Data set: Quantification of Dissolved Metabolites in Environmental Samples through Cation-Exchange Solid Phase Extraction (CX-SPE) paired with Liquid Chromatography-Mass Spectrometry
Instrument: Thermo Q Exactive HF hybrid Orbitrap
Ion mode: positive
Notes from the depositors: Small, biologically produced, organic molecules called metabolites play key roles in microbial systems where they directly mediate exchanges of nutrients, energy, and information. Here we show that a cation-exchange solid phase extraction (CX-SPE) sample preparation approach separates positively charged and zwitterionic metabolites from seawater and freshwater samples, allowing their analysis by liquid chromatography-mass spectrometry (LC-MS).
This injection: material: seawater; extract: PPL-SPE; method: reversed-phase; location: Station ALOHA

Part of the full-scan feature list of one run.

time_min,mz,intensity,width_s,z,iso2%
2.26,381.118,9.3e4,15,-,-
2.26,252.123,7.6e4,11,-,-
2.26,425.144,6.1e4,8,-,-
2.26,400.218,5.9e4,4,-,-
2.26,372.186,2.7e5,3,-,-
2.26,240.123,9.4e4,6,-,-
2.26,400.160,8.6e4,93,-,-
2.26,377.142,7.4e4,4,-,-
2.26,208.097,7.4e4,8,-,-
2.27,371.134,7.4e4,42,-,-
2.27,173.071,6.6e4,113,-,-
2.27,156.040,5.9e4,8,-,-
2.27,274.122,1.7e5,133,-,-
2.27,222.112,8.6e4,9,-,-
2.27,227.092,8.3e4,21,-,-
2.27,214.253,6.3e4,5,-,-
2.27,214.905,5.9e4,4,-,-
2.28,100.510,7.0e4,32,-,-
2.28,213.925,8.5e4,9,-,-
2.28,358.186,6.0e4,49,-,-
2.30,174.112,1.2e5,3,-,-
2.30,156.102,1.0e5,4,-,-
2.30,219.170,7.5e4,3,-,-
2.30,154.159,4.0e5,4,1,-
2.30,155.070,1.6e5,7,-,-
2.30,269.102,9.2e4,6,-,-
2.30,208.133,7.0e4,7,-,-
2.32,444.280,1.9e5,6,1,-
2.32,170.118,6.0e4,11,-,-
2.32,136.076,8.9e4,6,-,-
2.32,99.014,7.0e4,7,-,-
2.32,289.162,6.2e4,8,-,-
2.33,518.318,2.5e5,9,-,-
2.33,153.102,7.9e4,4,-,-
2.33,216.096,3.6e5,43,-,-
2.33,187.054,1.6e5,3,-,-
2.34,570.279,2.7e5,3,1,-
2.34,519.321,6.9e4,8,-,-
2.35,199.097,1.1e5,10,-,-
2.35,135.081,8.6e4,11,-,-
